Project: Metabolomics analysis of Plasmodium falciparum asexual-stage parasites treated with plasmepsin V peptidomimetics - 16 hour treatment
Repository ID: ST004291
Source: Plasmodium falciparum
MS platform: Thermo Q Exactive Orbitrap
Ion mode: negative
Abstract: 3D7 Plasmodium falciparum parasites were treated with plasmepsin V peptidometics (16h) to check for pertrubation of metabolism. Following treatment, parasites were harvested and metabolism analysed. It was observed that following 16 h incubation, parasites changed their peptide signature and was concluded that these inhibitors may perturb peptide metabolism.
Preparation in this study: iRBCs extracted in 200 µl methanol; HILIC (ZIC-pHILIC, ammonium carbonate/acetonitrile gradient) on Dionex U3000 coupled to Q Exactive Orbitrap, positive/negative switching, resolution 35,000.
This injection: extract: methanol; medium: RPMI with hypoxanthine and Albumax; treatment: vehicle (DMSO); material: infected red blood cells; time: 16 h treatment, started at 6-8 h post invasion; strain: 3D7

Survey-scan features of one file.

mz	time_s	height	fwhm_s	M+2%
314.900	1659	4.6e4	5	-
930.691	1660	1.0e5	9	-
570.267	1660	5.8e4	12	-
389.877	1660	5.4e4	8	-
579.812	1660	5.4e4	4	-
112.986	1661	2.1e5	16	-
171.139	1661	1.9e5	17	-
199.007	1661	1.1e5	9	-
714.479	1661	5.9e4	18	-
255.197	1661	5.7e4	7	-
229.181	1661	4.6e4	10	-
96.970	1662	1.5e5	28	-
185.155	1662	1.3e5	8	-
257.176	1662	9.4e4	7	-
215.165	1662	6.3e4	7	-
183.139	1662	6.2e4	5	-
532.258	1662	5.4e4	14	-
335.900	1662	5.3e4	21	-
695.509	1662	5.2e4	18	-
262.141	1662	6.0e4	7	-
209.155	1662	5.3e4	7	-
451.453	1663	1.1e5	8	-
168.050	1663	1.0e5	11	-
312.011	1663	9.1e4	22	-
401.871	1663	8.4e4	13	-
284.268	1663	6.4e4	23	-
95.980	1663	6.1e4	16	-
103.015	1663	5.3e4	21	-
533.253	1664	2.3e5	14	-
225.197	1664	2.1e5	10	-
137.025	1664	1.5e5	13	-
451.434	1664	1.5e5	7	-
158.944	1664	9.4e4	4	-
229.935	1664	7.9e4	21	-
494.868	1664	6.1e4	8	-
120.972	1664	6.1e4	21	-
531.255	1665	2.1e5	14	-
236.174	1665	8.3e4	9	-
652.790	1665	8.2e4	17	-
492.871	1666	1.5e5	19	-
488.877	1666	1.1e5	5	-
211.134	1666	7.0e4	7	-
242.082	1666	6.8e4	13	-
221.155	1667	1.7e5	19	-
517.334	1667	1.1e5	8	-
233.155	1668	1.4e5	19	-
160.077	1668	1.0e5	10	-
534.257	1668	7.3e4	10	-
241.181	1668	4.6e4	18	-
220.147	1669	1.3e5	21	-
235.121	1670	1.8e5	16	-
250.037	1670	1.2e5	17	-
167.058	1670	9.0e4	12	-
126.905	1670	7.7e4	5	-
292.191	1671	1.0e5	6	-
225.191	1671	1.0e5	7	-
289.160	1671	9.6e4	7	-
206.155	1671	8.5e4	20	-
154.088	1671	8.4e4	13	-
130.087	1671	8.1e4	19	-
207.150	1672	2.1e5	19	-
269.212	1672	5.1e4	5	-
171.078	1672	4.6e4	4	-
138.020	1674	2.1e5	34	-
378.886	1674	1.8e5	26	-
213.161	1674	1.6e5	19	-
601.257	1674	1.5e5	6	-
189.943	1674	1.0e5	6	-
233.103	1674	9.4e4	7	-
137.941	1674	5.4e4	18	-
122.963	1674	4.6e4	9	-
490.874	1674	1.7e5	24	-
263.134	1674	1.6e5	20	-
206.047	1674	1.5e5	22	-
94.993	1674	1.1e5	8	-
133.066	1674	8.7e4	23	-
211.135	1674	5.4e4	4	-
129.092	1674	5.1e4	44	-
188.931	1674	4.7e4	21	-
145.123	1675	2.0e5	19	-
239.067	1675	1.5e5	16	-
246.150	1675	1.3e5	11	-
440.888	1675	1.1e5	23	-
281.249	1675	1.0e5	28	-
495.324	1676	2.2e5	20	-
198.059	1676	2.0e5	11	-
229.171	1676	1.7e5	13	-
257.212	1676	1.1e5	12	-
453.301	1676	7.9e4	16	-
145.984	1676	5.8e4	24	-
314.270	1676	5.5e4	6	-
152.035	1676	4.7e4	17	-
225.179	1677	2.2e5	34	-
580.280	1677	1.0e5	17	-
250.145	1678	2.6e5	37	-
135.945	1678	2.6e5	16	-
298.156	1678	2.0e5	23	-
641.277	1678	1.8e5	8	-
96.970	1678	1.5e5	7	-
112.833	1678	1.3e5	30	-
792.542	1678	1.1e5	17	-
155.083	1678	1.1e5	18	-
747.241	1678	4.8e4	13	-
454.338	1679	2.7e5	40	-
846.469	1679	1.2e5	32	-
867.447	1679	1.2e5	6	-
251.165	1679	5.3e4	23	-
297.280	1679	5.0e4	12	-
619.295	1680	1.9e5	15	-
451.244	1680	1.6e5	13	-
286.177	1680	1.2e5	9	-
205.160	1680	1.1e5	7	-
92.066	1680	4.7e4	8	-
721.464	1681	2.0e5	23	-
713.475	1682	2.1e5	34	-
313.238	1682	1.2e5	17	-
225.208	1683	1.8e5	8	-
287.161	1683	1.7e5	13	-
929.450	1683	1.2e5	5	-
951.429	1683	1.0e5	19	-
253.217	1683	6.9e4	22	-
194.082	1683	5.7e4	17	-
601.258	1685	1.9e5	12	-
482.330	1685	1.7e5	22	-
338.245	1685	1.7e5	5	-
779.528	1685	6.0e4	5	-
309.174	1685	1.9e5	28	-
517.275	1685	1.7e5	5	-
269.249	1685	1.7e5	9	-
701.487	1685	1.6e5	22	-
271.228	1685	1.2e5	13	-
889.429	1685	9.5e4	16	-
128.333	1685	6.7e4	32	-
717.487	1686	6.4e4	14	-
904.669	1687	1.3e5	12	-
215.165	1687	4.9e4	5	-
451.206	1688	2.4e5	6	-
778.526	1688	1.9e5	23	-
791.537	1688	1.8e5	6	-
230.155	1688	1.4e5	13	-
714.478	1688	1.4e5	4	-
327.254	1688	6.0e4	40	-
765.510	1688	5.5e4	10	-
269.212	1689	9.6e4	7	-
703.277	1689	5.6e4	7	-
265.148	1690	2.7e5	22	-
297.243	1690	1.4e5	4	-
241.072	1690	1.2e5	17	-
512.345	1690	1.2e5	33	-
482.831	1690	9.4e4	11	-
481.332	1690	5.7e4	22	-
285.244	1690	5.5e4	17	-
227.202	1691	2.9e5	17	-
232.044	1691	2.1e5	20	-
241.217	1691	1.9e5	20	-
451.244	1691	1.9e5	13	-
805.446	1691	1.8e5	13	-
513.831	1691	1.7e5	7	-
558.298	1691	1.5e5	19	-
749.492	1691	1.4e5	7	-
185.155	1691	7.0e4	8	-
764.510	1692	2.5e5	26	-
496.301	1692	2.1e5	37	-
134.047	1692	1.7e5	40	-
475.317	1692	1.4e5	11	-
183.012	1692	1.3e5	5	-
739.636	1692	1.2e5	8	-
284.268	1692	1.2e5	12	-
722.465	1692	5.9e4	9	-
125.900	1693	1.7e5	10	-
313.164	1693	1.7e5	9	-
267.233	1693	1.4e5	5	-
129.056	1693	1.1e5	7	-
623.241	1693	9.9e4	14	-
283.228	1693	6.1e4	13	-
792.544	1693	5.2e4	6	-
111.020	1693	4.7e4	8	-
123.902	1694	2.4e5	27	-
237.124	1694	2.2e5	44	-
225.131	1694	1.5e5	10	-
115.076	1694	1.1e5	5	-
227.130	1694	5.7e4	7	-
965.669	1695	2.6e5	23	-
823.481	1695	1.7e5	8	-
225.204	1695	1.6e5	7	-
714.478	1695	1.2e5	9	-
663.258	1695	1.1e5	8	-
903.667	1696	1.7e5	22	-
327.180	1696	1.4e5	12	-
256.236	1696	1.2e5	6	-
632.175	1696	1.1e5	9	-
845.466	1697	2.8e5	31	-
91.022	1697	2.0e5	14	-
597.312	1697	1.8e5	28	-
929.446	1697	1.1e5	8	-
225.124	1697	1.2e5	6	-
253.217	1697	9.4e4	10	-
188.948	1697	5.3e4	6	-
219.175	1697	4.8e4	11	-
126.905	1698	8.8e4	8	-
269.212	1698	5.2e4	6	-
286.177	1699	9.8e4	8	-
144.111	1699	9.0e4	10	-
487.270	1699	4.7e4	4	-
806.448	1699	4.6e4	8	-
135.945	1700	2.5e5	20	-
299.259	1700	4.6e4	6	-
225.117	1701	1.6e5	5	-
725.259	1701	6.8e4	7	-
199.007	1701	6.8e4	16	-
137.941	1702	1.1e5	11	-
531.256	1702	1.1e5	8	-
739.636	1702	7.0e4	5	-
603.157	1702	6.8e4	10	-
853.206	1702	6.6e4	8	-
239.140	1702	5.8e4	4	-
656.139	1703	9.2e4	15	-
569.265	1704	2.2e5	43	-
118.041	1704	7.9e4	22	-
827.425	1705	5.2e4	6	-
645.148	1705	4.7e4	7	-
248.973	1706	1.1e5	18	-
193.051	1706	6.8e4	6	-
170.028	1707	1.2e5	13	-
103.015	1707	6.7e4	9	-
592.166	1707	4.8e4	8	-
96.988	1708	7.7e4	7	-
740.121	1708	6.8e4	7	-
129.092	1708	5.5e4	7	-
229.109	1710	2.3e5	20	-
167.058	1710	6.0e4	45	-
312.011	1710	7.0e4	50	-
515.851	1711	7.7e4	5	-
120.046	1712	8.4e4	14	-
120.972	1712	4.7e4	12	-
276.110	1714	8.3e4	19	-
377.983	1714	6.1e4	20	-
129.056	1714	5.2e4	18	-
373.885	1714	4.7e4	13	-
652.787	1715	1.3e5	65	-
716.789	1717	4.9e4	11	-
165.031	1718	7.9e4	18	-
707.771	1720	5.2e4	10	-
96.988	1723	8.9e4	24	-
216.994	1723	6.8e4	20	-
613.300	1723	4.6e4	6	-
348.022	1724	6.9e4	28	-
146.025	1725	6.8e4	25	-
218.991	1725	5.3e4	15	-
304.041	1726	5.3e4	16	-
130.087	1727	6.6e4	32	-
789.408	1728	5.3e4	11	-
214.833	1729	5.1e4	10	-
557.843	1729	4.8e4	9	-
105.936	1731	4.7e4	12	-
259.056	1732	7.4e4	22	-
94.981	1733	2.1e5	98	-
749.764	1733	4.8e4	7	-
325.904	1734	6.4e4	12	-
736.801	1734	5.3e4	14	-
213.067	1734	4.7e4	16	-
100.998	1736	4.7e4	8	-
758.761	1739	6.1e4	9	-
96.988	1743	8.6e4	8	-
504.861	1743	4.6e4	12	-
780.763	1745	5.0e4	19	-
150.002	1748	2.1e5	25	-
100.998	1752	6.5e4	4	-
772.246	1752	4.9e4	11	-
100.975	1752	4.8e4	4	-
228.971	1752	4.8e4	9	-
137.036	1753	8.4e4	20	-
96.988	1753	8.4e4	10	-
290.029	1755	5.0e4	54	-
758.768	1756	6.6e4	27	-
950.691	1757	9.4e4	13	-
96.988	1759	8.8e4	16	-
641.825	1763	4.8e4	7	-
504.860	1763	4.7e4	11	-
736.799	1764	5.6e4	12	-
193.051	1768	5.0e4	21	-
749.764	1769	5.5e4	14	-
196.019	1771	8.0e4	29	-
1003.670	1772	5.8e4	18	-
716.790	1772	5.7e4	32	-
485.853	1773	5.2e4	12	-
149.018	1774	6.2e4	25	-
758.768	1774	5.2e4	6	-
101.981	1775	5.4e4	20	-
560.317	1779	6.0e4	16	-
683.818	1779	5.5e4	8	-
686.781	1779	5.3e4	13	-
123.971	1779	4.8e4	26	-
633.297	1780	4.9e4	7	-
724.775	1782	4.8e4	5	-
1089.639	1783	6.1e4	7	-
1116.640	1783	5.8e4	16	-
739.763	1783	5.1e4	11	-
495.841	1785	7.5e4	28	-
325.904	1785	6.2e4	6	-
864.727	1791	6.7e4	46	-
641.826	1791	4.9e4	17	-
895.369	1793	5.2e4	9	-
758.777	1794	6.9e4	19	-
613.300	1795	7.8e4	26	-
313.918	1798	5.3e4	17	-
212.075	1798	5.2e4	8	-
716.790	1799	6.8e4	9	-
800.774	1801	5.7e4	9	-
96.988	1803	1.1e5	40	-
822.754	1803	4.7e4	6	-
557.842	1806	8.1e4	16	-
739.761	1807	5.3e4	5	-
485.853	1808	6.4e4	12	-
504.860	1809	5.7e4	9	-
966.013	1809	4.7e4	12	-
527.339	1809	4.7e4	8	-
822.755	1811	6.3e4	9	-
746.755	1811	5.8e4	5	-
833.746	1812	8.7e4	10	-
599.834	1812	6.8e4	6	-
325.904	1816	5.0e4	6	-
710.118	1816	4.6e4	4	-
758.769	1817	7.2e4	23	-
100.998	1817	5.5e4	9	-
866.720	1818	7.0e4	29	-
420.878	1819	7.5e4	6	-
727.781	1819	5.4e4	10	-
811.762	1822	5.7e4	8	-
700.483	1822	5.6e4	8	-
560.818	1823	4.5e4	7	-
686.782	1824	5.3e4	5	-
630.835	1824	5.2e4	7	-
724.773	1826	4.8e4	6	-
633.298	1829	4.7e4	18	-
100.997	1830	4.8e4	26	-
758.777	1832	6.7e4	4	-
504.860	1834	4.7e4	6	-
100.974	1839	7.8e4	11	-
758.769	1839	5.9e4	16	-
122.952	1839	5.9e4	6	-
188.973	1839	5.7e4	19	-
225.123	1839	4.5e4	11	-
825.228	1840	5.0e4	14	-
557.294	1840	4.8e4	10	-
580.815	1840	4.6e4	13	-
1142.619	1841	5.4e4	43	-
1015.677	1841	4.7e4	21	-
683.820	1842	6.4e4	20	-
895.371	1843	6.6e4	27	-
188.906	1843	5.9e4	7	-
702.794	1843	5.3e4	20	-
772.247	1844	7.3e4	13	-
666.781	1844	5.9e4	22	-
898.210	1844	4.6e4	19	-
599.832	1845	4.6e4	7	-
420.877	1846	7.3e4	13	-
746.754	1849	5.7e4	12	-
119.050	1849	5.2e4	7	-
716.791	1850	8.4e4	11	-
979.345	1850	4.6e4	14	-
772.748	1851	4.7e4	8	-
800.772	1852	6.2e4	25	-
451.878	1852	5.7e4	9	-
789.783	1852	5.3e4	16	-
652.815	1854	6.1e4	11	-
727.781	1855	5.2e4	8	-
303.909	1857	8.0e4	22	-
100.997	1857	6.5e4	11	-
121.030	1857	5.5e4	8	-
188.969	1859	5.1e4	9	-
284.268	1860	5.0e4	25	-
710.119	1860	4.8e4	12	-
873.381	1861	7.7e4	9	-
100.974	1862	5.4e4	6	-
878.214	1863	5.3e4	12	-
984.175	1863	5.3e4	9	-
917.725	1863	5.0e4	8	-
730.785	1865	6.6e4	12	-
641.825	1865	6.2e4	10	-
96.970	1865	5.7e4	9	-
227.167	1865	5.1e4	11	-
661.451	1865	4.8e4	13	-
489.304	1866	6.0e4	35	-
188.957	1866	5.0e4	18	-
488.309	1866	4.7e4	23	-
100.998	1867	6.0e4	12	-
580.815	1868	6.8e4	12	-
1071.977	1868	5.7e4	12	-
652.816	1869	6.0e4	12	-
842.765	1869	5.9e4	3	-
719.097	1869	4.8e4	5	-
758.769	1870	8.7e4	37	-
560.818	1871	5.5e4	7	-
772.748	1871	5.0e4	8	-
188.972	1871	4.7e4	9	-
739.762	1872	5.4e4	11	-
325.904	1874	5.4e4	11	-
239.140	1874	5.2e4	17	-
979.345	1875	7.4e4	14	-
